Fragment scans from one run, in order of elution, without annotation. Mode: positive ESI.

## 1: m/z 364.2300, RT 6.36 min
dominant, over 50%: 346.248
minor, 4 to 15%: 140.143; 224.186; 292.201
trace, up to 4%: 280.165; 250.201

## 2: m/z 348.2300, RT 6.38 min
dominant, over 50%: 330.386
major, 15 to 50%: 265.329; 331.287; 277.312
minor, 4 to 15%: 187.193; 274.335; 285.154; 278.258; 329.360; 316.311; 181.181
trace, up to 4%: 138.155; 111.111; 209.230

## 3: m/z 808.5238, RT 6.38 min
dominant, over 50%: 199.132
major, 15 to 50%: 213.148
minor, 4 to 15%: 225.148; 133.086
trace, up to 4%: 109.101; 183.137; 243.159; 117.091; 103.039

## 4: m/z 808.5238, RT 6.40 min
dominant, over 50%: 727.666
minor, 4 to 15%: 709.675; 331.369; 639.600; 621.573; 375.326
trace, up to 4%: 243.307; 463.484; 551.464; 577.570; 533.529; 419.452; 445.451; 357.401

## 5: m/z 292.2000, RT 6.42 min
dominant, over 50%: 209.184
major, 15 to 50%: 275.337; 246.295; 273.229; 218.257
minor, 4 to 15%: 256.184; 235.205; 234.247; 210.241; 250.244; 244.274; 220.195; 257.233; 163.185

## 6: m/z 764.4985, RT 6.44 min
dominant, over 50%: 683.564
major, 15 to 50%: 199.213
minor, 4 to 15%: 331.302; 665.661; 577.500; 595.485; 375.266
trace, up to 4%: 507.406; 723.813; 225.211; 243.238; 419.404; 684.545; 621.592

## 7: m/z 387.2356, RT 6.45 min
dominant, over 50%: 369.420; 370.364
major, 15 to 50%: 342.322; 271.248; 327.366; 105.122; 299.322; 341.259
minor, 4 to 15%: 123.021; 352.425; 359.417; 331.376; 239.269; 329.355

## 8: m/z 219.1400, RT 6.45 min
dominant, over 50%: 201.143
minor, 4 to 15%: 173.167; 161.194; 191.142; 201.843; 177.186; 149.168; 163.138; 159.137
trace, up to 4%: 123.167; 135.096

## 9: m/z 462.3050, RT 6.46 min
dominant, over 50%: 445.280
major, 15 to 50%: 444.541
minor, 4 to 15%: 399.357; 417.450; 386.424; 365.353; 427.408; 443.722; 414.407; 360.333; 157.133
trace, up to 4%: 153.191; 359.400; 404.458

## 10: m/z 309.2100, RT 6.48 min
dominant, over 50%: 251.290; 277.324
major, 15 to 50%: 193.196; 290.738; 183.207; 252.234; 267.272; 253.265; 195.227; 279.297; 169.124; 137.130; 163.151; 203.243

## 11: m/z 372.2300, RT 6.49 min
dominant, over 50%: 354.301; 288.276
major, 15 to 50%: 355.337; 356.195
minor, 4 to 15%: 309.373; 327.291; 289.236; 270.325; 312.350; 274.341; 337.344
trace, up to 4%: 256.261; 330.396; 269.263

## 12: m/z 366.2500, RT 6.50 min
dominant, over 50%: 349.368; 348.386
major, 15 to 50%: 334.416; 321.352
minor, 4 to 15%: 123.127; 141.128; 308.381; 115.152; 292.294; 320.393; 331.384
trace, up to 4%: 310.260; 278.246; 238.205

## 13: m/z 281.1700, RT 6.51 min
dominant, over 50%: 263.229
major, 15 to 50%: 235.215
minor, 4 to 15%: 245.242; 223.227; 263.945; 239.290; 221.187
trace, up to 4%: 262.296; 123.091; 155.010; 253.127

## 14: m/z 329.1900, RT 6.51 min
dominant, over 50%: 311.274
major, 15 to 50%: 297.153; 284.266; 312.297; 283.292; 269.303; 255.249; 140.150; 271.313; 213.184
minor, 4 to 15%: 253.127; 256.220; 273.203; 293.237

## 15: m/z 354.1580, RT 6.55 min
dominant, over 50%: 336.323
major, 15 to 50%: 337.336
minor, 4 to 15%: 335.333; 296.276; 222.220; 309.285; 164.101; 256.289; 103.083; 318.323; 295.334; 293.323; 241.239; 322.367

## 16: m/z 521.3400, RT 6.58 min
dominant, over 50%: 463.392; 445.291; 215.103; 503.465
major, 15 to 50%: 409.339; 181.090; 408.432; 427.318; 489.473; 123.082; 476.351; 461.325; 458.420; 339.313

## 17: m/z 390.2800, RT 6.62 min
dominant, over 50%: 372.360
major, 15 to 50%: 169.198; 373.256
minor, 4 to 15%: 345.282; 209.179; 277.290; 330.308; 358.298; 289.344; 139.158; 332.349; 316.337; 292.362; 306.197

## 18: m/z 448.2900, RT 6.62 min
dominant, over 50%: 283.236; 403.357; 385.363; 430.456
major, 15 to 50%: 431.402; 432.272; 402.468
minor, 4 to 15%: 384.339; 123.134; 348.427; 413.428; 349.334; 335.393; 283.952

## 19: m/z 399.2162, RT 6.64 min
dominant, over 50%: 354.249
major, 15 to 50%: 297.275; 298.237
minor, 4 to 15%: 381.340; 354.876; 380.410
trace, up to 4%: 119.099; 263.161; 255.251; 382.332; 367.330; 339.301; 326.313

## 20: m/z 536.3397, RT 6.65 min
dominant, over 50%: 520.424; 519.708
major, 15 to 50%: 504.323; 461.372; 479.494
minor, 4 to 15%: 477.457; 443.468; 505.460; 281.171; 282.188; 529.027; 181.092; 518.569; 492.603

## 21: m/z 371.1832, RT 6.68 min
dominant, over 50%: 354.306; 326.318
major, 15 to 50%: 355.217; 353.335
minor, 4 to 15%: 255.258
trace, up to 4%: 352.321; 311.353; 287.156; 283.260

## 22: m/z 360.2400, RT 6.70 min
dominant, over 50%: 342.344
major, 15 to 50%: 343.318; 297.305; 325.301
minor, 4 to 15%: 315.339; 286.309; 276.275; 277.227; 123.051; 252.234; 121.155; 316.356; 285.295; 197.237

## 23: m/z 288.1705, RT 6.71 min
dominant, over 50%: 271.240
minor, 4 to 15%: 215.086; 270.312; 243.175
trace, up to 4%: 269.331; 253.224

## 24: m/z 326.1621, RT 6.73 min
dominant, over 50%: 308.346; 243.190
major, 15 to 50%: 309.352; 281.343; 311.372
minor, 4 to 15%: 252.135; 298.341; 279.210; 280.345; 269.306; 253.300; 291.315; 196.172; 207.239

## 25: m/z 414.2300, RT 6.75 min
dominant, over 50%: 397.403
major, 15 to 50%: 396.420; 313.302; 369.328; 368.337; 351.374
minor, 4 to 15%: 395.445; 312.319; 229.226; 379.380; 355.425; 382.387; 326.287
trace, up to 4%: 378.446

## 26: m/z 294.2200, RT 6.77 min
dominant, over 50%: 210.176; 249.310; 211.013; 181.213; 221.277; 264.719; 180.046; 279.278
major, 15 to 50%: 284.920; 259.287; 194.153; 174.103; 241.242; 217.134

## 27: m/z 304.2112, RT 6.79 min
dominant, over 50%: 287.341
major, 15 to 50%: 237.283
minor, 4 to 15%: 272.317; 125.107; 248.235; 289.332; 259.030; 182.081; 238.261; 245.189; 227.290; 270.242; 202.133; 277.119

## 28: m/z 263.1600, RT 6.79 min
dominant, over 50%: 263.163; 149.059
major, 15 to 50%: 201.127; 189.090
minor, 4 to 15%: 245.153; 245.116; 217.122; 235.132; 189.127; 217.158; 175.111; 227.142; 203.106; 173.095

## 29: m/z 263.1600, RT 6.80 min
dominant, over 50%: 245.291; 149.146
major, 15 to 50%: 201.224; 235.240; 189.203
minor, 4 to 15%: 203.208; 123.076; 207.244; 221.221; 113.120; 175.177; 177.190
trace, up to 4%: 246.231; 125.139

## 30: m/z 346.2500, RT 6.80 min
dominant, over 50%: 329.311; 328.392
major, 15 to 50%: 301.348; 283.252
minor, 4 to 15%: 314.354; 113.074; 289.887; 327.378; 300.277; 263.290; 216.258; 172.910; 141.134; 269.285

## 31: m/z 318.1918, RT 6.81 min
dominant, over 50%: 113.060; 226.216; 234.123; 275.175
major, 15 to 50%: 233.164; 300.158; 243.148; 97.065; 107.049; 91.054; 262.118; 300.197; 149.059; 235.105

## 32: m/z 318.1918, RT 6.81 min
dominant, over 50%: 171.177; 300.372; 301.259
major, 15 to 50%: 113.132; 255.263
minor, 4 to 15%: 111.143; 258.310; 125.101; 215.260; 254.168; 272.285; 107.147; 83.084; 151.114

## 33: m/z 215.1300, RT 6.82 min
dominant, over 50%: 197.243; 159.071; 97.111
major, 15 to 50%: 187.044; 123.099; 198.035; 157.171
minor, 4 to 15%: 179.199; 196.120; 173.218; 169.091; 148.165; 124.984; 167.205

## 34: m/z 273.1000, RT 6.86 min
dominant, over 50%: 213.203; 90.101; 255.239
major, 15 to 50%: 203.197; 91.116; 245.270
minor, 4 to 15%: 215.174; 217.178; 199.246
trace, up to 4%: 228.249; 229.070; 237.272; 187.136; 256.155

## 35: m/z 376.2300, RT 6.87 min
dominant, over 50%: 209.165
major, 15 to 50%: 358.325; 277.286; 359.276
minor, 4 to 15%: 191.161; 341.257; 173.169; 100.136; 313.279; 357.395; 209.929; 331.339; 329.346; 318.384

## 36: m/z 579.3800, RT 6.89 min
dominant, over 50%: 503.413; 521.526
major, 15 to 50%: 561.586; 547.524; 408.491; 215.138; 519.523; 485.473; 273.302
minor, 4 to 15%: 255.292; 467.486; 560.732; 466.474; 520.706

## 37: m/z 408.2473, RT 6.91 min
dominant, over 50%: 292.269
major, 15 to 50%: 332.360
minor, 4 to 15%: 360.334; 292.979; 361.355
trace, up to 4%: 390.393; 362.290; 363.253

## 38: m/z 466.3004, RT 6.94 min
dominant, over 50%: 408.399; 449.426; 388.409
major, 15 to 50%: 409.392; 419.405; 448.468; 420.412; 407.395; 372.423; 422.377; 365.331; 390.427; 421.402; 435.522

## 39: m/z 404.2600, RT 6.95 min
dominant, over 50%: 387.319; 386.365
major, 15 to 50%: 359.320; 341.375; 325.360; 369.347
minor, 4 to 15%: 360.370; 113.069; 336.266; 330.251; 318.364; 372.383; 358.235; 302.314

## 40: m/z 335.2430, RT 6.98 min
dominant, over 50%: 317.364
major, 15 to 50%: 251.282; 277.334; 293.360
minor, 4 to 15%: 299.370; 318.366; 275.296; 250.279; 297.354; 261.290; 137.183; 179.226
trace, up to 4%: 288.691; 170.163

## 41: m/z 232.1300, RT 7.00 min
dominant, over 50%: 232.132
trace, up to 4%: 201.114; 109.064; 203.106; 217.109; 200.106; 135.080; 204.099; 203.069; 204.146; 149.060; 110.060; 172.075; 176.115

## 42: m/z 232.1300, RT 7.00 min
dominant, over 50%: 175.819
major, 15 to 50%: 109.142; 215.202
minor, 4 to 15%: 150.116; 149.167; 134.060; 222.862; 172.202; 163.184; 110.101; 147.149; 139.176; 191.092
trace, up to 4%: 136.158

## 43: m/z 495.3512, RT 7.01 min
dominant, over 50%: 408.376
major, 15 to 50%: 477.451; 372.349; 437.372
minor, 4 to 15%: 435.384; 463.419; 439.414; 450.449; 390.367; 478.458; 476.552; 251.238; 394.375; 267.207

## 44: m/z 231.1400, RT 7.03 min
dominant, over 50%: 175.127; 203.174; 189.241
major, 15 to 50%: 213.272; 187.243; 135.100
minor, 4 to 15%: 203.835; 175.947; 214.122; 185.162; 188.227; 200.989
trace, up to 4%: 171.166; 163.184

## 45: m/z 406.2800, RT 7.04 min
dominant, over 50%: 378.333
major, 15 to 50%: 361.230; 304.165; 361.126; 360.227; 322.175
minor, 4 to 15%: 140.143; 306.180; 360.124; 206.117; 239.198; 388.220
trace, up to 4%: 220.108; 97.064

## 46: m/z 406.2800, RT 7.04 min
dominant, over 50%: 378.455; 360.321; 361.283
major, 15 to 50%: 304.245; 388.359; 389.318
minor, 4 to 15%: 387.446; 306.304; 343.356
trace, up to 4%: 322.326; 233.141; 374.359; 371.358; 348.347

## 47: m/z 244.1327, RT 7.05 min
dominant, over 50%: 227.182; 226.233
major, 15 to 50%: 212.224
minor, 4 to 15%: 198.159; 227.802; 188.229; 208.059; 209.248; 142.167; 123.124
trace, up to 4%: 199.105; 170.192; 187.191; 201.233

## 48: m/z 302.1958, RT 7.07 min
dominant, over 50%: 285.218
major, 15 to 50%: 284.282
minor, 4 to 15%: 287.272; 266.117; 246.220; 270.330; 267.178; 256.315; 139.976; 249.315
trace, up to 4%: 293.864; 286.055; 140.866; 272.253

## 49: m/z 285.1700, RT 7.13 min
dominant, over 50%: 267.304
major, 15 to 50%: 268.280; 229.211; 266.322; 209.240
minor, 4 to 15%: 225.279; 239.293; 257.130; 123.102; 249.296; 227.268; 163.198; 198.166
trace, up to 4%: 211.217

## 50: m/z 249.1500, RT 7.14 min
dominant, over 50%: 231.240; 203.227
major, 15 to 50%: 231.870; 179.211
minor, 4 to 15%: 175.200; 189.176; 191.227; 149.097; 221.264; 135.177; 203.893; 113.131
trace, up to 4%: 217.171; 177.221

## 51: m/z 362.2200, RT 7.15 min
dominant, over 50%: 344.351; 345.341
major, 15 to 50%: 279.264; 247.294; 292.327; 99.119; 123.092; 291.348; 169.092
minor, 4 to 15%: 330.347; 343.393; 181.197; 141.156; 288.304

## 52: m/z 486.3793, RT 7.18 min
dominant, over 50%: 210.224
major, 15 to 50%: 138.112
minor, 4 to 15%: 468.448; 387.274; 210.928; 428.390; 469.440
trace, up to 4%: 423.375; 153.126; 405.454; 467.493; 425.412; 411.371; 451.468

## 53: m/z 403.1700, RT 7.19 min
dominant, over 50%: 385.372
major, 15 to 50%: 386.358; 357.411; 384.396; 358.338
minor, 4 to 15%: 318.377; 319.351; 345.358; 340.417; 356.422; 344.427; 267.290; 347.343; 371.360

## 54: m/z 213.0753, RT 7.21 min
dominant, over 50%: 185.131; 167.121; 195.216
minor, 4 to 15%: 153.196; 138.161; 196.104; 157.201; 125.091
trace, up to 4%: 139.149; 111.123; 95.126

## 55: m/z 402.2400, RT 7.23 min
dominant, over 50%: 357.345; 356.324; 384.424; 385.349
major, 15 to 50%: 339.374; 266.215; 383.419; 265.234; 358.025
minor, 4 to 15%: 367.433; 300.358; 267.273; 342.411; 319.378

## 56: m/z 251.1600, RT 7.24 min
dominant, over 50%: 233.269
major, 15 to 50%: 215.219
minor, 4 to 15%: 195.235; 205.245; 209.252; 193.191; 113.133; 121.157; 234.281; 177.173; 147.180; 129.112; 167.160
trace, up to 4%: 159.197

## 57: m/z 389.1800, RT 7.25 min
dominant, over 50%: 105.143; 333.382; 106.136; 371.423
major, 15 to 50%: 283.294; 282.215; 127.105
minor, 4 to 15%: 107.109; 267.284; 326.341; 281.333; 128.167; 265.322; 331.383

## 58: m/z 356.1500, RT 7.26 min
dominant, over 50%: 338.337; 311.340; 339.268
major, 15 to 50%: 293.295; 228.256; 337.352; 321.332
minor, 4 to 15%: 281.309; 253.234; 297.337; 268.230; 327.392; 282.290; 298.323

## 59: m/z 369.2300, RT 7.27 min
dominant, over 50%: 105.128
major, 15 to 50%: 351.415; 309.352; 249.277
minor, 4 to 15%: 295.325; 263.219; 233.274; 337.274; 123.028; 197.154; 310.291
trace, up to 4%: 253.295; 285.338; 193.164

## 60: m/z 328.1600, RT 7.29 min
dominant, over 50%: 310.299; 311.268
major, 15 to 50%: 245.153; 256.254
minor, 4 to 15%: 296.344; 293.339; 282.286; 179.136; 284.237; 272.247; 270.278; 195.196; 252.154; 286.294

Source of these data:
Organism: Homo sapiens
Mass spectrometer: LTQ Orbitrap Velos
Study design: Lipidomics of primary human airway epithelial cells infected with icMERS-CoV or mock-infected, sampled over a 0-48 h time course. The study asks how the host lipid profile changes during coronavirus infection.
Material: primary human airway epithelial cells
Time: 24 h
Treatment: icMERS-CoV infection
Method: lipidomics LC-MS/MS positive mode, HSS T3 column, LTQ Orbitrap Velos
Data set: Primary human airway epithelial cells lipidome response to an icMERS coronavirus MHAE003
